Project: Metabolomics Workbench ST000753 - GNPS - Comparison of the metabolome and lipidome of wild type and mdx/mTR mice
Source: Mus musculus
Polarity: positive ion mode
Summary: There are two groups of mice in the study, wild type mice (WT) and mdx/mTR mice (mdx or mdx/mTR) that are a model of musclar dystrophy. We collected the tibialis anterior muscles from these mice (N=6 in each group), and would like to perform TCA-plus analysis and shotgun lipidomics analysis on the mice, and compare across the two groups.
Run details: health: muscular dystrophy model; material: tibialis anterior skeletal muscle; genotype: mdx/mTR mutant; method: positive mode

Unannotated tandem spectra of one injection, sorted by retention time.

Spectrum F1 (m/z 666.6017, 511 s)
313.2758 [2]
337.2744 [3]
339.2881 [16]
341.3037 [10]
365.3052 [9]
367.3196 [17]
369.3351 [5]
393.3364 [1]
631.5667 [100]
649.5792 [7]
666.6076 [52]

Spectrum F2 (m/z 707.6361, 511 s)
59.0627 [5]
263.2380 [3]
264.2424 [2]
407.3153 [45]
408.3194 [56]
409.3315 [36]
410.3349 [51]
435.3460 [2]
436.3524 [4]
574.4940 [6]
601.5204 [11]
602.5239 [100]
672.5594 [2]
690.5724 [18]

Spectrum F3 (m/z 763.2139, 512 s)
101.1085 [3]
184.0724 [13]
185.0762 [2]
223.0776 [2]
281.0509 [2]
282.2810 [2]
283.0443 [2]
285.0524 [2]
343.0182 [2]
432.0858 [2]
433.0941 [4]
506.0970 [3]
508.1125 [4]
763.2175 [100]

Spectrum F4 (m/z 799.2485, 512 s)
59.0621 [7]
149.0249 [3]
184.0700 [4]
280.1682 [1]
391.2788 [2]
391.2941 [2]
392.2935 [3]
599.4885 [1]
687.4833 [2]
739.4940 [4]
740.4718 [2]
781.6119 [1]
782.5573 [2]
799.2489 [100]

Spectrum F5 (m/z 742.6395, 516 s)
395.3578 [29]
421.3581 [43]
421.3791 [41]
445.3403 [32]
469.3386 [39]
575.5141 [49]
601.5134 [97]
627.5234 [44]
627.5480 [70]
707.5059 [42]
707.5881 [48]
725.5020 [43]
725.5971 [100]
725.6323 [42]

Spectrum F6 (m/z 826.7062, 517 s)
184.0721 [8]
264.2676 [20]
627.5354 [4]
628.6401 [11]
646.6495 [42]
664.6603 [5]
685.6044 [6]
736.5966 [3]
766.5932 [6]
767.4255 [5]
767.4969 [10]
767.5563 [3]
808.7094 [100]
809.6177 [4]

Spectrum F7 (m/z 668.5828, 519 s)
264.2696 [5]
282.2813 [9]
300.2891 [7]
369.3025 [18]
395.3178 [32]
397.3343 [5]
409.3286 [4]
549.4825 [6]
563.5045 [8]
577.5225 [21]
632.6246 [5]
632.6488 [5]
650.6460 [100]
668.5808 [72]

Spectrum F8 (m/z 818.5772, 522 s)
184.0730 [100]
185.0773 [8]
186.0754 [6]
369.3555 [8]
633.5875 [20]
677.5467 [11]
677.6126 [4]
677.6436 [11]
760.5858 [90]
801.5057 [15]
801.6872 [4]
818.5787 [78]

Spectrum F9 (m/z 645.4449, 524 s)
133.0848 [1]
197.0801 [4]
262.2536 [1]
276.2690 [1]
314.2621 [1]
315.2737 [2]
401.2296 [1]
543.4925 [1]
571.5409 [1]
609.6003 [2]
610.5719 [2]
627.6024 [4]
628.6077 [1]
645.4478 [100]

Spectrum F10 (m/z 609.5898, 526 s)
269.3074 [14]
309.2471 [10]
313.2701 [13]
313.2866 [12]
327.2662 [11]
339.3088 [11]
340.3527 [11]
367.3341 [15]
574.5486 [25]
591.5743 [100]
591.5997 [21]
592.3597 [14]
592.5693 [18]
592.6072 [96]

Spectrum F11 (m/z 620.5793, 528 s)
231.2097 [5]
266.2806 [17]
284.2899 [6]
354.3851 [7]
525.2206 [9]
537.2545 [7]
555.2857 [11]
588.5766 [9]
602.6045 [9]
602.6260 [32]
603.4235 [8]
603.5452 [8]
603.6030 [24]
620.5809 [100]

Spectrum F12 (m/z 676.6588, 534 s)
252.2667 [3]
264.2690 [24]
282.2772 [3]
292.2992 [6]
310.3098 [1]
389.3079 [3]
628.6309 [1]
640.6382 [10]
640.6726 [2]
641.5684 [2]
658.6464 [100]
659.5810 [5]
659.6124 [3]
676.6516 [59]
